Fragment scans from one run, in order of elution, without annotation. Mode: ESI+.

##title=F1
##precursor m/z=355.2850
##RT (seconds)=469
mass/charge,abundance
59.9932,5
67.0505,7
88.0254,72
88.0567,3
92.0300,2
93.0703,5
95.0486,3
97.0951,2
99.0841,2
109.1038,4
111.0641,3
116.0541,100
118.0667,3
122.9342,2
128.0520,2
130.0734,2
133.1036,2
135.0468,2
149.9489,3
154.0850,4
156.0878,6
171.1109,3
211.9642,4
270.1703,2
302.1434,2
311.1396,10
314.2050,2
355.2847,25

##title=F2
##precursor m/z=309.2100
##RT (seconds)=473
mass/charge,abundance
77.0435,5
91.0532,5
92.0289,5
105.0710,12
107.0532,21
110.0734,3
115.0554,3
117.0744,9
118.0783,12
133.0630,3
134.1009,6
135.0459,94
135.1164,3
136.0518,7
146.0759,27
158.1022,3
161.0993,100
162.1035,9
192.8772,4
209.8725,18
210.8791,8
227.8901,20
228.8929,8
229.0751,3
229.0863,11
241.1119,4
245.9012,3
297.1320,3

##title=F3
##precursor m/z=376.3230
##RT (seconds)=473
mass/charge,abundance
91.0580,3
130.0663,3
132.0832,4
133.1030,5
143.0721,10
158.0996,100
159.1025,9
171.1032,6
172.1153,6
174.1239,4
174.1357,3
183.1155,6
185.1246,5
186.1315,8
197.1274,3
200.0631,4
200.1479,3
223.1400,4
238.1673,11
258.1382,7
273.1473,4
292.8184,3
301.1720,14
307.0882,6
315.1894,7
316.1997,4
331.2208,85
332.2291,16

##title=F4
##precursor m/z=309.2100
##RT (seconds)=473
mass/charge,abundance
69.0725,4
77.0410,4
81.0723,3
91.0564,10
92.0237,5
93.0690,3
105.0715,11
106.0754,3
107.0515,12
107.0762,3
109.1055,7
117.0717,4
118.0825,6
132.0867,4
133.1021,5
135.0476,100
135.1287,7
136.0444,3
146.0736,5
153.0789,3
161.1000,83
168.0822,4
177.0599,2
209.8763,20
214.1605,3
226.1655,3
227.8848,14
236.1332,5

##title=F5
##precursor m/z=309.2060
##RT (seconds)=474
mass/charge,abundance
106.0754,4
107.0508,11
117.0762,4
118.0641,12
118.0787,7
118.0843,6
135.0464,89
136.0531,4
146.0755,10
147.0432,3
147.0783,5
150.0198,5
161.1006,100
162.0978,13
162.1142,4
163.1066,4
177.0580,4
178.0531,5
198.1308,3
209.8772,29
211.8699,5
214.1618,6
227.8899,5
228.7967,7
229.0766,7
233.1229,3
245.8927,6
250.9058,4

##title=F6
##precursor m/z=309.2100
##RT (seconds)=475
mass/charge,abundance
105.0735,3
107.0514,5
107.0891,5
117.0690,3
118.0796,11
131.0835,3
133.0992,5
135.0468,45
136.0505,8
138.9890,2
146.0759,22
161.0995,100
162.1013,5
168.0977,2
182.1042,2
197.0791,6
197.1279,3
198.1334,12
209.8760,33
210.0275,3
210.8874,9
211.8734,3
214.0394,2
227.8878,13
230.0825,2
240.0203,4
246.9032,2

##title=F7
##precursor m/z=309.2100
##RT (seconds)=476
mass/charge,abundance
77.0417,14
78.0434,2
79.0569,4
91.0582,10
92.0300,5
93.0811,3
105.0738,7
106.0743,2
107.0516,9
109.0769,3
115.0598,3
117.0745,4
118.0673,3
118.0809,6
132.0818,3
133.1096,6
135.0470,100
136.0482,6
146.0753,13
161.1000,80
162.1024,8
207.1298,3
209.8761,13
210.8835,5
211.8703,4
227.8903,11
228.8965,3
267.0492,2

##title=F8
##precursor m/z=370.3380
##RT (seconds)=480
mass/charge,abundance
70.0683,10
79.0589,2
81.0726,4
88.0783,57
93.0720,4
95.0892,3
106.0888,100
107.0910,9
109.1071,2
309.2834,6
310.2878,2
352.3222,4
353.3329,3

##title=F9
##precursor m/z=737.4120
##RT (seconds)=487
mass/charge,abundance
111.0437,6
116.0737,14
117.0759,2
125.0630,4
127.0436,2
140.1110,14
142.0598,3
142.1252,2
155.0703,2
156.0788,4
171.0582,3
185.1312,9
199.0954,5
203.1438,7
215.0905,6
227.1310,2
229.1271,3
243.1219,3
287.1493,8
303.1476,3
310.2757,2
352.2868,11
353.3070,3
421.3435,2
439.3601,16
440.3593,6
541.2761,4
737.4126,100

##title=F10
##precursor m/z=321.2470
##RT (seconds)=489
mass/charge,abundance
79.0584,5
81.0734,7
91.0574,5
93.0721,9
95.0863,3
109.0676,35
109.1026,3
110.0700,5
111.1194,3
119.0903,3
121.0675,4
121.1036,4
122.0764,4
123.0833,100
124.0869,9
135.0818,19
136.0890,5
137.0974,3
149.0951,3
173.1365,3
179.1471,67
180.1468,8
191.1729,4
265.1790,4
266.1877,3

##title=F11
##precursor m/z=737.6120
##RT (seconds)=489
mass/charge,abundance
70.0673,4
88.0784,3
111.0417,3
114.0569,4
116.0731,58
117.0786,2
139.1242,4
140.1102,65
141.1124,4
167.1227,2
168.1037,4
185.1312,70
186.1329,6
199.0984,5
203.1419,29
211.1140,3
229.1209,7
237.2218,3
306.2789,3
308.2954,3
352.2884,58
353.2959,8
403.3410,5
421.3433,7
439.3581,100
440.3624,21
457.3718,8
737.6057,29

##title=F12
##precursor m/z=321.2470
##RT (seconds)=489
mass/charge,abundance
67.0552,2
81.0742,5
91.0578,7
93.0737,5
95.0892,6
103.0608,2
105.0672,3
107.0884,4
109.0673,21
109.1004,7
119.0884,5
122.0752,6
123.0835,100
124.0841,10
125.0874,5
133.1072,2
135.0831,19
136.0849,3
137.0952,4
145.1028,3
149.9109,2
179.1455,54
180.1514,4
181.1528,2
212.1184,3
231.1017,4
265.1992,2
321.2460,4

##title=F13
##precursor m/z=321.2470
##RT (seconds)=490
mass/charge,abundance
77.0408,3
79.0578,7
81.0644,3
81.0726,3
93.0741,3
95.0864,14
98.0705,3
105.0755,3
107.0887,10
109.0691,25
109.1031,4
111.0800,4
119.0804,6
120.0827,3
121.0687,3
122.0746,4
123.0821,100
131.0878,3
133.1036,4
135.0830,23
137.0952,7
137.1363,3
145.1031,4
169.1062,3
179.1460,45
182.1053,4
265.1853,2
305.1480,3

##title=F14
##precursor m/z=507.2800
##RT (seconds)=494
mass/charge,abundance
84.0794,5
88.0228,3
109.1070,6
116.0573,6
130.0627,4
147.0789,3
163.1120,3
171.0822,3
174.1267,4
175.1357,3
177.1461,4
192.1288,3
197.1124,3
236.0196,3
256.0887,3
261.0443,3
274.1207,3
282.9874,12
323.1435,8
334.2071,3
347.2175,6
380.1219,3
384.0866,3
433.1779,8
468.8022,4
491.2797,5
491.9478,3
507.2762,100

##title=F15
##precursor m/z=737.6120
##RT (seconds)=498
mass/charge,abundance
116.0732,17
117.0762,2
139.1251,3
140.1103,44
141.1132,3
167.1205,3
168.1028,3
185.1315,59
186.1339,4
203.1421,26
204.1458,3
211.1124,3
229.1198,5
352.2878,50
353.2895,11
403.3334,4
421.3469,12
422.3453,2
439.3561,100
440.3609,17
441.3613,2
457.3628,10
458.3706,4
737.6073,36

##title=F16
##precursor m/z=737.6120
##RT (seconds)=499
mass/charge,abundance
70.0682,5
81.0733,3
88.0783,4
116.0742,59
139.1245,5
140.1092,79
141.1140,5
167.1233,6
168.1053,3
185.1310,73
186.1333,9
203.1430,33
211.1125,3
229.1212,3
237.2217,4
254.2527,3
306.2883,3
352.2876,65
353.2924,10
403.3397,4
421.3457,10
422.3526,4
439.3588,100
440.3616,27
441.3659,5
457.3730,11
458.3676,3
737.6113,35

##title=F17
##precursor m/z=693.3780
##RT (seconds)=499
mass/charge,abundance
83.0136,2
98.0344,2
111.0376,2
112.0502,7
136.0645,4
142.0611,14
150.0992,1
155.0681,7
156.0791,3
165.0809,3
171.0657,11
172.0693,2
186.0938,3
200.1033,3
210.1911,2
212.1805,3
214.1562,1
243.1250,7
246.1629,2
259.1137,5
287.1539,3
300.8330,2
347.2581,2
413.1797,2
413.2053,2
509.2913,2
528.2766,3
693.3821,100

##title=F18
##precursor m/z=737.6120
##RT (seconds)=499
mass/charge,abundance
116.0726,16
121.1066,3
140.1104,42
167.1201,4
185.1316,54
186.1355,4
203.1407,19
204.1468,2
211.1113,2
229.1202,5
237.2217,2
306.2863,3
308.2958,2
352.2873,53
353.2893,10
403.3371,4
421.3419,14
422.3492,2
439.3565,100
440.3582,17
457.3667,5
737.6036,24

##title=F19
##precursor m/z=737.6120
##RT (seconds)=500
mass/charge,abundance
70.0647,5
88.0785,4
95.0908,2
111.0843,2
114.0566,5
116.0735,64
140.1094,63
141.1141,4
167.1250,3
168.1120,3
185.1324,59
186.1354,8
203.1430,23
229.1179,4
230.1198,4
237.2271,2
308.2958,2
310.2841,3
352.2868,60
353.2912,6
403.3348,4
421.3485,13
439.3589,100
440.3608,21
441.3619,3
457.3676,11
474.3717,3
737.6128,31

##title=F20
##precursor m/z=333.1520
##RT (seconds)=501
mass/charge,abundance
91.0577,12
94.0752,8
95.0899,10
105.0722,8
109.0153,5
109.1018,8
116.0579,6
134.0993,100
143.0913,23
144.0883,9
156.0976,16
157.1081,34
161.1446,6
171.1206,27
172.1048,6
182.1036,7
183.1160,8
185.1391,24
186.1408,7
199.1467,12
209.0430,5
241.1998,12
261.0107,16
271.1426,8
272.1511,7
276.9021,17
286.1649,29
287.1641,23

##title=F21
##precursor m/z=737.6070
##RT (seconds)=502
mass/charge,abundance
70.0673,5
93.1197,3
95.0880,6
114.0584,8
116.0738,65
121.1014,5
135.1169,4
140.1091,57
145.0911,3
167.1178,7
168.1043,3
185.1323,80
203.1420,40
211.1144,4
229.1251,7
237.2275,4
352.2871,49
353.2890,21
370.2942,3
395.3593,5
403.3370,13
421.3495,7
422.3600,4
439.3585,100
440.3631,27
441.3767,3
457.3595,13
737.6121,22

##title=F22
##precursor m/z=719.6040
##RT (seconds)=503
mass/charge,abundance
70.0661,4
93.0722,4
95.0902,4
116.0735,46
117.0774,5
140.1102,100
141.1127,7
142.1284,4
150.1343,4
167.1225,4
168.1180,5
185.1331,84
203.1450,23
306.2798,4
347.3179,4
350.2712,37
351.2808,11
352.2797,4
378.3040,9
419.3054,5
419.3192,4
419.3359,6
437.3409,55
438.3543,12
455.3475,33
456.3680,5
574.2529,4
584.4707,6

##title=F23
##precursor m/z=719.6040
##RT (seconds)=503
mass/charge,abundance
95.0867,8
98.0929,4
114.0596,5
116.0746,31
139.1269,4
140.1100,89
141.1015,3
158.0799,4
168.1060,6
174.1313,5
185.1316,100
186.1343,8
203.1450,41
217.1960,4
229.1244,4
350.2718,26
351.2817,6
379.2301,4
401.3255,10
419.3268,12
421.3459,4
437.3434,66
438.3441,21
455.3508,30
475.0900,3
681.4003,4
705.8726,5
719.5941,14

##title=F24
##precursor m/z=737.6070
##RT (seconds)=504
mass/charge,abundance
70.0692,5
98.0946,7
109.1028,4
116.0727,67
117.0718,4
139.1261,4
140.1097,92
141.1144,6
142.1270,8
168.1064,4
185.1318,67
186.1034,5
186.1371,11
197.1482,5
203.1463,25
211.1074,8
229.1224,11
239.0782,4
306.2877,5
352.2885,62
353.2888,10
370.2977,4
407.3088,4
421.3464,19
439.3579,100
440.3601,24
458.3585,5
737.6099,25

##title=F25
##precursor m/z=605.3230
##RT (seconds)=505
mass/charge,abundance
83.0137,7
105.0333,5
112.0444,3
112.0527,5
112.0668,4
142.0637,7
155.0722,4
158.1940,3
171.0583,4
171.0680,12
338.1619,5
352.1855,2
367.1766,8
368.2356,3
409.2112,9
411.1894,2
413.1951,13
415.2027,4
428.2175,9
429.2218,4
475.9934,2
485.2365,16
486.2423,3
499.2567,5
500.2561,7
501.2565,9
502.2799,4
605.3295,100

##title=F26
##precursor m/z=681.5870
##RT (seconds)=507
mass/charge,abundance
70.0655,15
95.0899,3
115.0896,100
116.0723,19
121.0984,2
135.1180,3
141.0706,3
174.1321,4
270.2791,2
298.3151,3
333.2960,9
351.3048,7
352.2945,15
353.2871,4
369.3232,4
411.7757,2
425.3415,3

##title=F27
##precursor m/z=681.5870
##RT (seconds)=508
mass/charge,abundance
70.0682,13
81.0720,4
97.0811,6
98.0678,3
98.1071,2
111.1190,2
113.0709,5
115.0901,100
116.0754,19
116.0946,4
133.0982,6
174.1277,4
210.0960,5
238.2392,3
298.3137,2
306.2812,3
333.3030,6
334.2913,2
351.3026,15
352.2884,23
352.3105,9
353.2055,3
353.3001,10
369.3070,6
370.3159,3
374.3082,2
503.2509,3
552.2534,5

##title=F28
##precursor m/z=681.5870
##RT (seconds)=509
mass/charge,abundance
70.0697,7
87.0942,2
95.0909,2
97.0790,5
115.0898,100
116.0736,24
116.0965,3
123.1099,3
133.1030,3
168.0039,2
198.1218,3
207.0398,4
213.2244,5
237.2190,2
298.3157,3
305.3068,7
333.2916,9
333.3077,3
334.2988,3
351.3045,11
352.2957,25
353.2713,2
354.3073,3
369.3164,4

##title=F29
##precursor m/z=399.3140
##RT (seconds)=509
mass/charge,abundance
123.1208,5
124.1071,3
132.0880,3
142.9185,3
143.0787,7
163.0078,5
167.0872,17
170.1135,4
174.1015,4
175.1341,6
178.1146,4
199.1320,11
205.2052,9
209.1223,3
212.1434,4
213.9302,6
214.1577,5
248.1485,4
266.2926,13
297.1243,3
319.1376,3
341.1999,3
359.2743,4
370.2501,6
371.2143,6
371.2575,4
382.2404,5
399.3124,100

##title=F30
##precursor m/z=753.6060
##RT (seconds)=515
mass/charge,abundance
70.0707,8
88.0788,5
95.0533,5
95.0885,10
116.0731,59
122.0987,7
140.1098,100
167.1230,5
185.1322,69
186.1342,8
203.1438,44
204.1425,7
211.1173,11
229.1221,23
235.1227,5
350.2726,14
351.2741,6
368.2901,24
369.2849,8
419.3321,8
437.3485,18
455.3551,79
456.3547,20
473.3626,40
474.3646,6
648.5269,7
735.5953,8
753.6109,82

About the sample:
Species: Bacillus velezensis and Burkholderia glumae
Mass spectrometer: Xevo G2 Q-Tof
Study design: Bacillus velezensis was grown alone and in co-culture with the pathogens Burkholderia glumae, Gaeumannomyces graminis and Rhizoctonia solani on LB or PDA. Extracts from monocultures, co-culture zones and interaction zones were compared with medium blanks to study metabolites produced during antagonism.
Preparation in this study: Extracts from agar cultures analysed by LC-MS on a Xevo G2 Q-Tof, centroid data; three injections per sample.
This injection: treatment: co-culture with B. glumae; setting: co-culture zone, pathogen side
Data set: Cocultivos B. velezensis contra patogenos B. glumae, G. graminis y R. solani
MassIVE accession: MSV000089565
